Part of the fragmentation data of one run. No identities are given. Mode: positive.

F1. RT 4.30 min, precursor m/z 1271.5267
1031.436 2
1032.430 1
1091.461 2
1092.476 1
1093.466 1
1151.488 4
1152.491 2
1211.518 3
1212.508 4
1213.504 2
1267.568 1
1267.621 1
1269.502 1
1271.525 100

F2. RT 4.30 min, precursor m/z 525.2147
177.107 3
193.081 2
229.082 2
261.108 8
265.123 3
305.106 10
306.098 3
395.204 2
403.178 9
409.126 7
427.873 2
522.339 2
523.301 3
525.208 100

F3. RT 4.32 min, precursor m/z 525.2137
155.104 4
225.112 4
251.149 4
261.113 5
287.087 3
305.101 11
306.102 4
393.236 3
403.177 7
409.125 7
489.356 3
523.278 7
523.328 8
525.210 100

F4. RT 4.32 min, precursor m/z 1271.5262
710.364 2
855.406 2
975.471 2
1031.450 4
1091.471 2
1151.487 3
1152.478 3
1153.487 2
1211.526 8
1212.512 6
1213.548 1
1214.493 2
1267.576 2
1271.526 100

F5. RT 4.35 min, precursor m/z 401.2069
171.906 5
200.966 5
227.059 5
235.021 7
241.140 6
276.130 6
282.289 6
309.136 6
336.990 5
337.976 6
371.192 5
377.004 5
399.324 6
401.205 100

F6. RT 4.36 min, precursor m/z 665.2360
333.202 5
334.202 2
335.127 5
337.105 69
337.232 3
338.107 15
339.110 3
351.121 100
352.122 21
353.130 4
663.422 6

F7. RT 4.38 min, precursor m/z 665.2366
337.107 61
337.234 4
338.108 12
351.121 100
352.126 14
353.129 4
353.211 4
452.206 4
471.236 4
622.348 4
662.227 5
662.401 7
663.335 6
663.432 21

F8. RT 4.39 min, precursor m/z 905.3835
89.053 4
209.134 6
211.147 4
325.141 7
391.246 5
455.240 6
555.328 6
627.294 5
633.244 7
665.313 5
845.372 17
846.374 8
872.431 6
905.389 100

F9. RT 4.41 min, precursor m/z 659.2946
133.084 2
228.147 3
289.116 2
291.194 2
335.221 3
337.109 16
337.230 3
338.127 2
345.179 100
346.185 16
347.188 4
641.389 3
657.364 3

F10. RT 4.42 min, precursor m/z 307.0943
109.101 5
120.079 5
136.099 6
153.089 6
163.074 43
191.047 7
207.176 5
217.087 6
269.132 5
291.228 5
305.161 16
305.211 17
305.315 7
307.095 100

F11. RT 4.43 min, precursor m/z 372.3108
85.022 6
118.027 5
137.127 5
184.070 5
229.081 5
242.249 5
255.231 22
256.234 7
268.260 7
313.240 18
327.995 5
328.731 5
353.238 10
372.308 100

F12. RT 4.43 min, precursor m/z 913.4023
313.180 7
399.364 10
415.206 7
475.243 6
493.251 7
793.361 8
853.366 6
909.524 14
910.480 7
910.540 7
910.602 6
911.401 9
911.455 7
913.402 100

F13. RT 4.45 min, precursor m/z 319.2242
84.080 7
106.082 8
113.097 10
123.034 10
150.062 9
155.109 6
187.131 8
253.133 6
273.186 15
300.165 9
301.218 7
302.212 9
317.222 10
319.223 100

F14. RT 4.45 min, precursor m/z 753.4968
183.098 3
274.163 4
304.176 3
334.210 4
337.107 3
407.176 3
428.215 2
439.185 3
454.738 3
467.313 2
751.394 4
751.456 5
751.529 3
753.495 100

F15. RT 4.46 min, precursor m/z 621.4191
287.949 4
331.956 8
373.963 4
393.974 8
413.975 4
415.974 6
455.992 7
475.994 5
477.987 9
540.007 31
541.011 5
558.016 6
619.389 3
621.419 100

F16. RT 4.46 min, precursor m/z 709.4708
337.100 7
365.135 11
366.146 5
392.243 3
393.268 3
396.234 5
429.301 3
467.219 4
665.241 5
682.395 5
693.414 4
707.381 4
707.443 8
709.472 100

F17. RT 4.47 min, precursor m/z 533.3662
105.033 2
163.073 3
238.144 1
239.087 1
245.145 1
362.127 21
363.147 1
440.339 1
503.134 3
504.132 2
531.366 5
531.441 1
531.496 1
533.366 100

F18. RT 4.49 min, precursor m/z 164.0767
105.030 100
106.033 11
164.077 34

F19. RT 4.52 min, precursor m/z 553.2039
133.081 3
149.058 6
177.113 2
193.086 4
237.131 2
277.146 2
333.099 4
334.097 2
550.811 2
550.983 3
551.069 2
551.319 11
551.569 9
553.203 100

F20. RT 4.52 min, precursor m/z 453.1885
145.122 3
149.056 2
175.085 1
189.121 1
201.145 1
217.107 2
283.156 2
295.117 1
317.199 1
435.315 1
439.344 1
451.262 4
451.309 2
453.190 100

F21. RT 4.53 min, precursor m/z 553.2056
89.054 1
102.063 1
133.086 2
149.054 2
165.092 1
177.112 1
193.087 1
293.211 1
333.093 7
431.168 1
551.319 13
551.568 4
551.658 7
553.204 100

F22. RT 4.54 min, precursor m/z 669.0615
89.057 3
133.084 5
144.073 3
166.088 2
177.112 4
221.139 4
247.205 3
291.235 2
407.201 3
451.232 4
666.721 6
667.064 15
667.406 9
669.059 100

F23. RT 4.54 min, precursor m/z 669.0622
89.054 4
133.085 6
144.074 3
163.073 3
166.089 6
177.112 7
188.102 3
221.140 2
291.229 4
451.232 2
666.717 9
667.064 12
667.405 15
669.060 100

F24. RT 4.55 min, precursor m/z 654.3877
89.055 4
133.084 10
166.089 4
177.110 5
210.115 2
291.232 3
311.204 2
365.135 7
407.204 3
451.229 3
652.043 10
652.390 11
652.724 13
654.384 100

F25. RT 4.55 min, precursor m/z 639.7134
89.055 9
133.083 11
144.074 4
155.096 4
163.074 5
166.088 7
177.111 11
221.138 4
297.166 4
365.137 13
637.373 13
637.710 15
638.047 10
639.709 100

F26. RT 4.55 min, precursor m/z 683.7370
133.084 7
165.090 8
177.112 8
221.139 9
232.135 7
337.108 8
365.132 16
366.145 9
451.234 7
680.477 7
681.378 7
681.738 8
682.067 15
683.736 100

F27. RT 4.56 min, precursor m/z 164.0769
105.029 100
106.034 14
164.077 36

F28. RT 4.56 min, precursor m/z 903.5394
89.055 2
133.083 2
144.073 1
177.113 3
221.133 1
291.230 1
860.479 1
870.534 1
871.029 1
899.588 1
900.526 6
901.049 8
901.554 7
903.537 100

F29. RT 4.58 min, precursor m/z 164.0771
105.030 100
106.033 12
164.077 34

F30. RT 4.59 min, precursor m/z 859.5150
89.056 3
133.083 3
175.095 2
177.110 3
210.113 2
221.138 1
291.233 3
333.218 2
826.500 3
827.007 3
856.502 5
857.028 11
857.533 10
859.512 100

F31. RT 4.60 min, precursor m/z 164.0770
105.030 100
106.033 10
164.077 31

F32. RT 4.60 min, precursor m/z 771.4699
89.056 4
133.083 9
155.098 2
177.111 5
199.124 2
221.138 4
243.153 2
247.204 2
265.164 2
291.232 4
768.453 6
768.979 11
769.480 10
771.461 100

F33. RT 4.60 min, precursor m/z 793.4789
87.040 2
89.056 3
133.083 8
155.098 2
177.111 5
221.135 3
247.206 3
265.164 2
291.233 4
373.201 2
790.464 5
790.989 12
791.491 9
793.474 100

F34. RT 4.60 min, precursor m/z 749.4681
89.056 69
124.078 18
133.084 93
155.097 25
177.111 75
199.126 26
221.138 63
243.152 30
247.206 32
265.165 25
291.231 41
746.437 49
746.964 100
747.464 65

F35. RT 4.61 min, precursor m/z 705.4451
133.083 2
177.111 2
221.138 2
365.137 100
366.140 19

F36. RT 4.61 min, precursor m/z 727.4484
89.055 46
133.083 86
155.098 22
175.094 17
177.111 73
199.125 26
221.138 50
243.151 28
247.206 25
265.164 23
291.232 38
724.427 40
724.953 100
725.456 62

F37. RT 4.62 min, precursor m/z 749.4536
89.056 4
133.083 8
166.089 2
177.111 5
199.125 2
221.137 4
243.154 2
247.205 2
265.164 2
291.231 3
746.441 3
746.967 12
747.470 7
749.448 100

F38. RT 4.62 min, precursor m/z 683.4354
89.055 49
124.078 18
133.083 100
155.097 30
177.111 84
199.125 27
221.138 45
243.151 23
247.206 25
265.166 26
291.233 37
680.404 28
680.928 40
681.427 35

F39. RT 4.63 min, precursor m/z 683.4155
89.055 4
133.083 6
155.097 2
177.111 6
199.124 3
221.138 4
243.151 3
247.205 2
265.165 2
291.232 3
680.399 3
680.927 8
681.429 6
683.409 100

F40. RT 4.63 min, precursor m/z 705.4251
89.055 3
133.083 6
155.097 2
177.111 5
199.124 2
221.137 2
265.165 2
291.233 3
365.136 28
366.139 5
702.411 2
702.943 9
703.444 7
705.422 100

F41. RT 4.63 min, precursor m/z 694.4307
89.056 51
133.083 100
166.089 40
177.111 53
188.102 41
210.115 47
221.139 40
232.130 39
291.234 52
311.201 36
451.228 38
691.395 73
691.898 65
694.428 56

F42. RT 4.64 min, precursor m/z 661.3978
89.055 3
133.083 6
146.093 1
177.111 3
199.125 2
221.138 2
243.150 1
247.205 2
291.232 2
650.907 1
658.387 3
658.914 5
659.415 4
661.396 100

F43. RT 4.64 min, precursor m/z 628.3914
89.056 91
133.083 100
144.075 65
166.089 61
177.111 68
188.104 46
210.115 45
232.131 48
247.207 54
254.143 48
291.232 64
407.204 42
451.233 44
628.387 50

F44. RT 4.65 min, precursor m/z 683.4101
89.056 2
124.078 1
133.082 5
144.074 1
165.089 1
177.111 5
221.137 2
247.206 2
265.166 1
291.232 2
672.422 1
680.927 7
681.436 7
683.408 100

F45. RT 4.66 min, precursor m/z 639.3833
89.056 2
127.144 1
131.067 1
133.084 4
166.088 1
177.111 4
199.127 1
221.137 2
247.205 1
291.230 2
636.371 2
636.902 5
637.405 3
639.382 100

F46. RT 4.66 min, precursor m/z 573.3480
85.096 2
89.055 4
133.083 6
155.097 2
177.112 3
199.124 2
221.139 2
243.153 1
247.205 1
291.233 2
570.334 3
570.846 2
571.351 2
573.343 100

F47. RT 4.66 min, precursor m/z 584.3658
85.096 46
89.056 77
133.083 100
144.075 32
166.088 57
177.110 41
188.103 56
210.116 40
221.137 35
232.129 38
254.144 34
291.230 53
451.233 38
581.331 68

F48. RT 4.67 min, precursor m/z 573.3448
89.056 3
133.084 4
155.098 2
177.111 4
199.125 1
221.138 3
291.233 2
562.855 1
570.336 2
570.668 2
570.857 3
571.005 2
571.364 3
573.343 100

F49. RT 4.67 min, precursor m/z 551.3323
85.096 1
89.055 3
121.062 2
133.083 4
165.089 1
177.110 3
199.124 1
221.138 2
247.206 1
291.232 2
548.321 2
548.820 2
549.334 1
551.330 100

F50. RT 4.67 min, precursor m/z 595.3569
89.056 3
121.062 1
133.082 4
144.072 1
155.098 1
177.112 3
188.102 1
199.126 1
221.141 1
592.345 2
592.414 3
592.877 4
593.375 2
595.356 100

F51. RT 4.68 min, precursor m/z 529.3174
89.056 4
121.062 3
133.084 7
155.097 2
165.089 2
177.112 4
199.125 2
209.115 2
221.139 3
291.230 2
526.303 2
526.817 2
526.978 2
529.317 100

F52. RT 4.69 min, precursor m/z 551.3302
89.055 3
121.060 2
133.083 3
155.099 2
165.091 2
177.111 4
221.137 4
247.206 2
548.332 2
548.385 5
548.829 2
549.346 2
549.375 3
551.330 100

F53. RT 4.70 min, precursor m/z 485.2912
85.097 4
89.056 3
121.063 2
133.085 5
165.092 2
177.112 3
239.148 3
291.236 1
401.161 1
407.338 7
408.342 1
482.282 4
482.784 4
485.291 100

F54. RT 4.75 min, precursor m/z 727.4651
144.072 1
177.113 1
177.134 1
221.143 1
641.349 1
657.379 1
723.498 1
723.935 1
724.459 1
725.435 1
727.460 100

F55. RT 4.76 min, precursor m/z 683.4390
177.108 1
178.115 1
287.145 1
338.105 1
341.268 3
342.278 1
365.136 1
366.142 1
597.319 1
598.328 1
680.460 1
681.414 2
683.433 100

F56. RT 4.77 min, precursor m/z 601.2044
133.083 2
177.110 1
233.078 2
305.250 1
363.255 1
381.091 4
382.096 2
479.168 4
480.176 1
517.366 1
518.377 3
598.397 1
599.369 1
601.205 100

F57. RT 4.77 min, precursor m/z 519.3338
133.083 2
517.372 100
519.333 53

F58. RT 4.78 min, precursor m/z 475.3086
89.055 3
133.084 4
473.345 100
475.306 57

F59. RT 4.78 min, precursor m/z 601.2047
89.056 1
177.112 1
233.078 3
261.111 1
319.226 1
365.137 1
381.093 6
382.094 1
479.166 3
517.368 1
518.379 1
599.357 1
601.205 100

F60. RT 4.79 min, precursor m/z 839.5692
835.617 1
836.623 1
837.559 1
839.569 100

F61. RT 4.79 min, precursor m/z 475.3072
89.056 4
133.083 6
177.110 4
473.346 98
475.307 100

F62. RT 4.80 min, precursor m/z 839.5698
835.605 1
836.622 1
837.502 1
837.559 1
839.569 100

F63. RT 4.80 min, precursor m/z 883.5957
879.648 1
880.639 1
881.516 1
883.595 100

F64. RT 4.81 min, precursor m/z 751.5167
751.391 5
751.518 100

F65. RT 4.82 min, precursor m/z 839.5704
133.082 1
835.620 1
837.642 1
839.569 100

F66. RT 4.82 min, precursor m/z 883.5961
879.641 2
880.640 1
881.502 1
883.596 100

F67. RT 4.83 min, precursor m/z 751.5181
749.482 1
751.517 100

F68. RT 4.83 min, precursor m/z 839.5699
835.619 1
836.614 1
837.556 1
839.570 100

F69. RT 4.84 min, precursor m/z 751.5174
748.566 1
751.518 100

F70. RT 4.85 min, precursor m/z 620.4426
289.942 2
455.988 2
477.988 2
540.003 6
558.017 2
620.442 100

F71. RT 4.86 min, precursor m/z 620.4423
477.991 2
540.006 4
620.443 100

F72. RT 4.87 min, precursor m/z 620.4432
540.005 4
558.017 2
620.443 100

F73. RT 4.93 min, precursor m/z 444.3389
179.067 3
259.033 3
315.097 4
333.107 3
389.170 10
444.338 100

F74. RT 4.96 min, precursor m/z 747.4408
389.171 4
445.233 100
446.237 37
447.239 6

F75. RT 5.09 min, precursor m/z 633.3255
149.066 1
233.171 1
285.119 1
337.107 2
405.221 1
421.303 1
469.360 1
513.376 4
630.233 1
630.430 1
631.232 1
631.324 2
631.450 4
633.327 100

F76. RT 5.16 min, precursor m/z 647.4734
149.125 2
213.129 2
229.152 2
319.162 2
337.105 14
390.256 2
473.362 2
488.412 1
529.356 2
644.358 3
644.401 2
644.457 3
645.429 7
647.470 100

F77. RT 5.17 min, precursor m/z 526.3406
166.089 4
190.143 4
191.182 5
203.144 4
221.137 4
223.095 4
249.149 4
313.299 5
417.244 4
501.320 4
515.863 5
523.324 5
523.604 9
526.341 100

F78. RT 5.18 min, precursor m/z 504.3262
195.063 6
210.120 5
241.026 5
241.148 5
255.229 5
298.070 5
441.342 6
465.350 8
501.377 100
502.280 8
502.318 7
502.384 34
502.712 6
504.325 97

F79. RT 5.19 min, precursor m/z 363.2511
96.048 2
163.071 2
171.133 2
197.225 2
243.093 6
251.130 2
251.175 2
267.052 3
292.063 2
325.136 2
361.178 2
361.229 3
361.364 4
363.252 100

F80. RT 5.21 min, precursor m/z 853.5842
203.050 3
409.295 1
464.335 2
465.337 1
597.420 4
598.410 1
849.293 1
849.553 1
850.495 1
850.638 2
851.546 1
851.619 1
851.658 2
853.585 100

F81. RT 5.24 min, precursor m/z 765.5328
409.294 1
765.534 100

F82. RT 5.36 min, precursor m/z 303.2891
85.099 10
89.054 72
90.057 8
97.098 6
99.110 11
107.065 100
165.089 7
173.092 8
201.137 8
230.862 5
240.216 7
251.122 8
259.143 8
301.282 5

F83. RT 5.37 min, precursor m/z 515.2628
142.932 2
203.137 3
279.172 2
394.187 2
397.197 2
415.275 4
422.351 3
455.308 3
512.288 3
512.336 7
512.834 5
513.319 22
513.360 17
515.263 100

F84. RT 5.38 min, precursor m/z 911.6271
177.112 1
466.351 2
515.268 2
585.451 1
890.647 1
907.669 4
908.040 1
908.622 1
908.670 1
909.109 1
909.594 1
909.628 1
909.690 1
911.627 100

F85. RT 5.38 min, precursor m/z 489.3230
85.097 4
135.114 4
195.123 5
219.102 4
350.119 5
409.362 5
413.324 53
466.688 4
478.341 5
486.346 13
486.382 8
487.301 48
487.347 24
489.323 100

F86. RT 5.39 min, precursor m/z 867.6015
133.083 1
211.242 1
439.308 1
466.358 1
551.319 3
552.322 1
863.655 2
864.503 1
864.566 1
864.607 1
864.659 1
865.512 1
865.565 1
867.601 100

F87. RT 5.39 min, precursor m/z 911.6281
214.116 2
309.278 2
396.330 3
414.303 3
415.244 2
515.247 3
516.263 3
585.449 4
737.943 2
907.541 4
907.655 3
908.037 3
909.524 4
911.625 100

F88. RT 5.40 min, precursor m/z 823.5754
819.623 2
820.491 1
820.606 1
821.492 1
823.574 100

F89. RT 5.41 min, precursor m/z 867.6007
133.084 2
461.315 1
487.368 1
551.320 8
552.329 3
637.357 1
863.608 2
864.518 2
864.559 2
864.610 5
865.509 4
865.576 2
865.684 1
867.600 100

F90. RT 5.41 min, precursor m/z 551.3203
87.039 1
109.101 1
235.994 1
239.129 1
337.110 1
413.321 2
449.253 4
451.265 2
452.274 1
477.245 5
549.302 7
549.369 4
549.401 3
551.319 100

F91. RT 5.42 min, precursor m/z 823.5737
256.271 1
347.227 1
347.254 1
496.323 1
499.359 1
622.025 1
819.558 2
819.688 1
820.576 1
820.630 1
821.007 1
821.234 1
821.534 1
823.575 100

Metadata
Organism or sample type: Homo sapiens
Acquired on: maXis
Clinical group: healthy
Material: skin
Project: DrugMetabolism
